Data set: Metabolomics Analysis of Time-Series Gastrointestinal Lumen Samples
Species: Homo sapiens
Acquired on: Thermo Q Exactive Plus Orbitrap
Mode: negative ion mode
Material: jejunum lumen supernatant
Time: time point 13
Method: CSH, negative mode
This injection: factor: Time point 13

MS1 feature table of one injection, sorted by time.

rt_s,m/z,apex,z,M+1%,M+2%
705,391.1411,9.3e4,-,-,-
705,298.1291,5.6e5,-,-,-
705,236.9704,4.9e5,-,-,-
705,256.0821,3.5e5,-,-,-
705,391.2642,2.2e5,-,-,-
705,384.9698,1.9e5,-,-,-
705,672.4140,1.8e5,-,-,-
705,185.0458,1.5e5,-,-,-
705,417.3033,1.4e5,-,-,-
706,359.1523,3.7e5,-,-,-
706,225.1097,2.5e5,-,-,-
706,212.9263,2.3e5,-,-,-
706,209.0659,2.0e5,-,-,-
706,211.2266,2.0e5,-,-,-
706,186.0382,1.6e5,-,-,-
707,269.0876,4.5e5,-,-,-
707,508.9842,2.1e5,-,-,-
707,188.9703,9.9e4,-,-,-
707,494.9683,9.1e4,-,-,-
707,276.9908,8.3e5,-,-,-
707,344.9781,5.6e5,-,-,-
707,136.9896,2.3e5,-,-,-
707,270.9743,1.7e5,-,-,-
707,233.1539,1.6e5,-,-,-
707,262.9755,3.4e5,-,-,-
707,363.2562,3.2e5,-,-,-
707,274.1805,2.6e5,-,-,-
707,352.2118,2.6e5,-,-,-
707,135.0344,2.3e5,-,-,-
707,356.2797,2.3e5,-,-,-
707,330.9625,1.8e5,-,-,-
707,412.9655,1.7e5,-,-,-
707,226.0534,1.6e5,-,-,-
708,205.1586,4.0e5,-,-,-
708,141.0088,3.6e5,-,-,-
708,426.9809,3.4e5,-,-,-
708,240.1051,2.1e5,-,-,-
708,454.9533,9.7e4,-,-,-
708,143.0197,5.6e5,-,-,-
708,272.0952,2.1e5,-,-,-
708,213.0195,1.8e5,-,-,-
708,341.1266,1.8e5,-,-,-
708,468.9689,1.6e5,-,-,-
709,157.1219,8.0e5,-,-,-
709,212.0517,2.8e5,-,-,-
709,508.3742,2.6e5,-,-,-
709,434.9798,9.8e4,-,-,-
709,302.0878,8.9e4,-,-,-
710,212.0551,4.5e5,-,-,-
710,245.0671,2.2e5,-,-,-
710,331.2663,7.6e5,1,20,-
710,316.1032,6.0e5,-,-,-
710,619.4600,4.6e5,1,51,-
710,577.4130,4.6e5,1,55,-
710,337.2351,3.5e5,-,-,-
710,388.0285,3.0e5,-,-,-
710,383.1736,2.8e5,-,-,-
710,398.9856,2.8e5,-,-,-
710,934.7273,2.7e5,-,-,-
710,705.5512,2.6e5,-,-,-
710,778.5928,2.6e5,-,-,-
710,300.1255,2.5e5,-,-,-
710,389.2899,1.7e5,-,-,-
710,417.3039,1.6e5,-,-,-
710,403.3053,1.5e5,-,-,-
710,425.3374,1.5e5,-,-,-
710,429.0127,9.0e4,-,-,-
711,449.3113,8.6e5,1,35,-
711,365.2660,3.8e5,-,-,-
711,469.2644,3.3e5,1,26,-
711,777.5910,3.1e5,-,-,-
711,405.3029,2.7e5,-,-,-
711,445.3527,2.5e5,-,-,-
711,1002.8071,2.1e5,-,-,-
711,933.7241,2.0e5,-,-,-
711,533.4052,1.6e5,-,-,-
711,426.9323,1.5e5,-,-,-
711,820.6405,2.7e5,1,56,-
711,262.0203,1.8e5,-,-,-
711,208.9336,1.5e5,-,-,-
712,358.9451,2.2e5,-,-,-
712,843.8882,1.9e5,-,-,-
712,213.1326,1.8e5,-,-,-
712,214.0803,9.6e5,-,-,-
712,141.0452,3.5e5,-,-,-
712,482.3319,2.1e5,-,-,-
712,320.9705,1.5e5,-,-,-
713,215.0035,3.8e5,-,-,-
713,135.0343,2.6e5,-,-,-
713,282.2512,1.6e5,-,-,-
713,115.9192,1.4e5,-,-,-
713,844.8930,1.2e5,-,-,-
713,213.0223,9.3e4,-,-,-
713,483.3267,1.8e5,-,-,-
714,140.9862,2.2e5,-,-,-
714,213.1356,1.8e5,-,-,-
714,440.9478,1.4e5,-,-,-
714,210.9308,1.4e5,-,-,-
714,706.5542,1.5e5,-,-,-
715,141.0094,2.9e5,-,-,-
715,212.0960,2.8e5,-,-,-
715,157.0104,1.7e5,-,-,-
715,212.9265,2.4e5,-,-,-
715,211.2243,2.3e5,-,-,-
715,212.0484,1.6e5,-,-,-
716,159.9742,2.6e5,-,-,-
716,116.9270,1.3e5,-,-,-
716,444.9835,2.1e5,-,-,-
717,192.9572,2.3e5,-,-,-
717,276.9420,1.8e5,-,-,-
717,213.0198,1.7e5,-,-,-
717,326.1869,1.5e5,-,-,-
717,146.0233,1.5e5,-,-,-
717,481.3293,5.1e5,-,-,-
717,1001.8044,3.2e5,-,-,-
717,891.6770,2.7e5,-,-,-
717,141.0227,2.0e5,-,-,-
717,430.9676,1.9e5,-,-,-
717,344.9294,1.5e5,-,-,-
717,418.9660,1.4e5,-,-,-
718,140.9998,8.6e5,-,-,-
718,116.9709,6.0e5,-,-,-
718,129.0906,2.5e5,-,-,-
719,148.1116,1.8e5,-,-,-
720,140.9855,2.9e5,-,-,-
720,445.2200,2.1e5,-,-,-
720,135.0344,2.5e5,-,-,-
723,819.6380,4.8e5,-,-,-
723,885.9362,2.5e5,1,57,-
723,933.7243,2.2e5,-,-,-
723,942.7865,1.9e5,-,-,-
723,1075.8442,1.5e5,-,-,-
723,240.1049,1.4e5,-,-,-
724,941.7832,1.8e5,-,-,-
724,116.9709,5.7e5,-,-,-
724,1073.8437,3.0e5,-,-,-
724,227.2007,2.1e5,-,-,-
724,220.9949,1.7e5,-,-,-
724,391.1427,1.4e5,-,-,-
724,239.1257,1.0e5,-,-,-
724,1055.8697,3.0e5,1,65,-
724,391.3172,2.0e5,-,-,-
724,137.0258,1.7e5,-,-,-
724,441.2796,1.6e5,-,-,-
724,1014.8250,1.5e5,-,-,-
725,213.1329,1.6e5,-,-,-
726,141.0471,2.5e5,-,-,-
726,137.0258,1.9e5,-,-,-
726,185.1535,1.2e5,-,-,-
726,393.2944,3.6e5,-,-,-
727,427.0172,1.7e5,-,-,-
727,439.2825,2.8e5,-,-,-
727,240.1597,1.4e5,-,-,-
727,215.0811,1.4e5,-,-,-
727,370.2582,1.2e5,-,-,-
728,211.2263,2.8e5,-,-,-
728,140.9850,2.7e5,-,-,-
728,212.9265,2.6e5,-,-,-
728,1117.8937,1.8e5,-,-,-
728,306.9546,1.5e5,-,-,-
728,1074.8458,2.7e5,-,-,-
728,1013.8231,1.9e5,-,-,-
728,508.3740,1.4e5,-,-,-
729,135.0343,2.5e5,-,-,-
729,213.0890,1.8e5,-,-,-
729,927.9827,1.7e5,-,-,-
729,137.0260,1.6e5,-,-,-
729,368.2460,6.7e5,-,-,-
730,262.9755,1.2e5,-,-,-
730,242.1750,1.0e5,-,-,-
731,212.0960,2.4e5,-,-,-
731,393.1707,1.2e5,-,-,-
731,290.1753,2.3e5,-,-,-
732,225.1096,2.8e5,-,-,-
732,213.1354,1.7e5,-,-,-
732,154.9947,1.3e5,-,-,-
732,1115.8908,4.6e5,1,108,-
732,1056.8724,2.1e5,-,-,-
732,970.0303,1.7e5,1,77,-
732,150.0004,1.2e5,-,-,-
734,214.0800,9.4e5,1,7,-
734,140.1065,1.6e5,-,-,-
734,220.0191,1.5e5,-,-,-
735,135.0343,2.2e5,-,-,-
735,334.1057,1.3e5,-,-,-
735,348.2300,1.7e5,-,-,-
735,405.3025,1.4e5,-,-,-
735,155.0699,1.4e5,-,-,-
735,186.0383,1.3e5,-,-,-
735,212.1059,1.3e5,-,-,-
735,350.9622,1.2e5,-,-,-
736,255.1528,1.8e5,-,-,-
736,425.3375,1.3e5,-,-,-
736,212.9262,2.6e5,-,-,-
736,211.2264,2.5e5,-,-,-
736,213.0891,1.7e5,-,-,-
737,212.0517,2.5e5,-,-,-
737,325.1833,7.3e5,-,-,-
737,129.0906,3.8e5,-,-,-
737,297.1521,3.8e5,-,-,-
737,356.2797,3.7e5,-,-,-
737,1371.1335,1.6e5,-,-,-
737,1012.0768,1.4e5,-,-,-
737,1329.0875,1.1e5,-,-,-
738,304.2070,1.1e5,-,-,-
739,326.1866,1.4e5,-,-,-
739,213.1327,1.4e5,-,-,-
740,357.2829,1.8e5,-,-,-
740,115.0749,1.6e5,-,-,-
740,1054.1243,1.3e5,-,-,-
740,364.2252,1.2e5,-,-,-
740,297.2425,1.2e5,-,-,-
740,143.9899,1.8e5,-,-,-
741,199.1693,2.3e5,-,-,-
741,354.2641,1.5e5,-,-,-
741,245.9827,1.2e5,-,-,-
741,144.1096,1.7e5,-,-,-
741,138.0181,1.6e5,-,-,-
741,212.0482,1.4e5,-,-,-
742,417.3211,2.2e5,-,-,-
742,141.0227,1.9e5,-,-,-
742,389.2898,1.8e5,-,-,-
742,279.2319,1.2e5,-,-,-
742,232.1695,1.9e5,-,-,-
742,1061.9359,1.2e5,-,-,-
742,1025.9619,7.9e5,1,76,-
743,186.1124,6.8e5,-,-,-
743,212.0551,4.3e5,-,-,-
743,171.1377,3.7e5,-,-,-
743,212.0961,2.5e5,-,-,-
743,352.2119,2.2e5,-,-,-
743,241.2162,1.4e5,-,-,-
743,185.1169,1.4e5,-,-,-
743,242.1750,1.1e5,-,-,-
743,273.9779,1.0e5,-,-,-
743,174.1121,1.8e5,-,-,-
743,213.0192,1.3e5,-,-,-
743,197.0780,9.7e4,-,-,-
744,126.0909,4.1e5,-,-,-
744,212.1343,7.1e5,-,-,-
744,212.1000,1.7e5,-,-,-
744,241.1058,1.4e5,-,-,-
744,132.0551,1.4e5,-,-,-
745,375.1777,1.8e5,-,-,-
745,168.0288,1.2e5,-,-,-
745,328.1672,1.1e5,-,-,-
746,118.0283,2.6e5,-,-,-
746,213.1351,1.4e5,-,-,-
746,212.0450,9.3e4,-,-,-
746,137.0260,1.7e5,-,-,-
746,141.0104,1.5e5,-,-,-
747,184.0966,1.8e5,-,-,-
747,406.9236,1.1e5,-,-,-
747,200.1278,1.1e5,-,-,-
747,1370.1328,1.0e5,-,-,-
747,123.0106,2.0e5,-,-,-
747,270.9418,1.8e5,-,-,-
747,297.2425,1.1e5,-,-,-
748,135.0344,2.4e5,-,-,-
748,212.1270,6.6e5,-,-,-
748,203.0315,1.1e5,-,-,-
748,372.2744,2.9e5,-,-,-
748,136.9896,2.5e5,-,-,-
748,294.1785,2.5e5,-,-,-
748,333.2621,2.2e5,-,-,-
748,265.1471,1.7e5,-,-,-
748,213.0143,1.5e5,-,-,-
748,181.0526,1.5e5,-,-,-
748,388.2694,1.3e5,-,-,-
749,311.1678,7.5e5,-,-,-
749,274.1804,2.7e5,-,-,-
749,129.0542,2.1e5,-,-,-
749,370.2426,2.0e5,-,-,-
749,160.0964,1.6e5,-,-,-
749,241.0186,1.5e5,-,-,-
749,198.0466,1.3e5,-,-,-
749,339.1988,1.2e5,-,-,-
749,119.9454,1.2e5,-,-,-
749,135.0436,1.2e5,-,-,-
749,207.1378,1.2e5,-,-,-
749,238.9470,1.1e5,-,-,-
750,198.9744,2.1e5,-,-,-
750,324.9205,1.4e5,-,-,-
750,242.1751,1.2e5,-,-,-
750,185.1169,1.3e5,-,-,-
750,287.1859,1.2e5,-,-,-
750,240.1597,1.2e5,-,-,-
751,196.0238,2.0e5,-,-,-
751,287.1968,1.4e5,-,-,-
751,403.3055,1.1e5,-,-,-
751,146.9644,1.1e5,-,-,-
751,292.1910,1.1e5,-,-,-
751,370.0323,1.0e5,-,-,-
751,151.0386,1.8e5,-,-,-
751,435.3298,1.6e5,-,-,-
751,465.3245,1.6e5,-,-,-
751,421.2981,1.3e5,-,-,-
752,118.9680,3.0e5,-,-,-
752,282.2511,1.5e5,-,-,-
754,233.1540,1.6e5,-,-,-
754,158.1253,1.3e5,-,-,-
754,280.9776,4.4e5,-,-,-
754,183.0318,1.3e5,-,-,-
754,483.3266,1.2e5,-,-,-
754,239.1257,1.2e5,-,-,-
754,211.0946,1.1e5,-,-,-
755,409.2901,5.9e5,1,34,42
755,284.2668,5.7e5,-,-,-
755,171.1013,5.5e5,-,-,-
755,263.9491,4.0e5,-,-,-
755,172.0965,2.9e5,-,-,-
755,265.9460,1.4e5,-,-,-
755,236.1042,1.3e5,-,-,-
755,268.8001,1.2e5,-,-,-
755,269.2480,1.1e5,-,-,-
755,157.0855,3.9e5,-,-,-
755,115.9191,2.7e5,-,-,-
755,322.0212,2.4e5,-,-,-
756,287.9683,1.5e5,-,-,-
756,282.9748,1.5e5,-,-,-
756,213.1328,1.3e5,-,-,-
756,187.0961,1.2e5,-,-,-
756,123.0072,1.1e5,-,-,-
756,159.1012,4.8e5,-,-,-
756,141.0517,1.8e5,-,-,-
756,211.2269,1.6e5,-,-,-
757,304.2073,1.2e5,-,-,-
757,146.0233,1.2e5,-,-,-
757,819.6374,1.1e5,-,-,-
757,221.1536,1.4e5,-,-,-
757,158.0809,1.0e5,-,-,-
757,364.9777,1.8e5,-,-,-
757,137.0341,1.2e5,-,-,-
758,143.0698,1.9e5,-,-,-
758,338.9363,1.6e5,-,-,-
758,245.9828,1.8e5,-,-,-
758,409.3049,1.1e5,-,-,-
759,268.1157,1.2e5,-,-,-
760,121.0279,4.3e5,-,-,-
760,266.9623,2.1e5,-,-,-
760,131.0698,1.7e5,-,-,-
760,137.0260,1.6e5,-,-,-
760,285.9990,1.5e5,-,-,-
760,173.1169,3.7e5,-,-,-
760,346.0655,3.5e5,-,-,-
760,134.0456,3.3e5,-,-,-
760,294.9861,2.9e5,-,-,-
760,183.0317,1.8e5,-,-,-
760,383.1737,1.7e5,-,-,-
760,252.9465,1.4e5,-,-,-
761,286.1108,7.4e5,-,-,-
761,226.0896,4.9e5,-,-,-
761,213.9251,3.6e5,-,-,-
761,145.0855,3.6e5,-,-,-
761,269.0875,3.1e5,-,-,-
761,220.0190,2.5e5,-,-,-
761,334.9494,2.4e5,-,-,-
761,236.9760,1.9e5,-,-,-
761,286.0353,1.7e5,-,-,-
761,187.1326,1.2e5,-,-,-
761,189.1121,1.1e5,-,-,-
761,215.0035,3.9e5,-,-,-
761,272.0951,3.8e5,-,-,-
761,348.9650,3.7e5,-,-,-
761,240.1049,2.5e5,-,-,-
761,273.9780,2.1e5,-,-,-
761,262.0202,2.0e5,-,-,-
761,312.0126,1.9e5,-,-,-
761,175.0962,1.8e5,-,-,-
761,302.0876,1.5e5,-,-,-
761,297.9969,1.4e5,-,-,-
761,185.0415,1.3e5,-,-,-
762,212.1339,8.3e5,-,-,-
762,362.9807,6.0e5,-,-,-
762,262.9753,6.0e5,-,-,-
762,321.0170,5.3e5,-,-,-
762,494.9686,4.4e5,-,-,-
762,576.9722,4.1e5,-,-,-
762,430.9678,3.6e5,-,-,-
762,142.9945,3.6e5,-,-,-
762,389.0049,3.4e5,-,-,-
762,158.9376,3.3e5,-,-,-
762,512.9706,3.3e5,-,-,-
762,526.9868,3.0e5,-,-,-
762,171.0260,2.8e5,-,-,-
762,330.9625,2.7e5,-,-,-
762,369.9963,2.4e5,-,-,-
762,154.9947,2.3e5,-,-,-
762,284.9895,2.1e5,-,-,-
762,125.0416,1.7e5,-,-,-
762,316.1032,7.4e5,1,11,-
762,194.9874,5.8e5,-,-,-
762,579.0031,5.4e5,-,-,-
762,403.0196,5.1e5,-,-,-
762,444.9834,4.2e5,-,-,-
762,446.0270,3.9e5,-,-,-
762,202.9862,3.6e5,-,-,-
762,366.9922,3.2e5,-,-,-
762,482.9830,3.0e5,-,-,-
762,176.9590,2.9e5,-,-,-
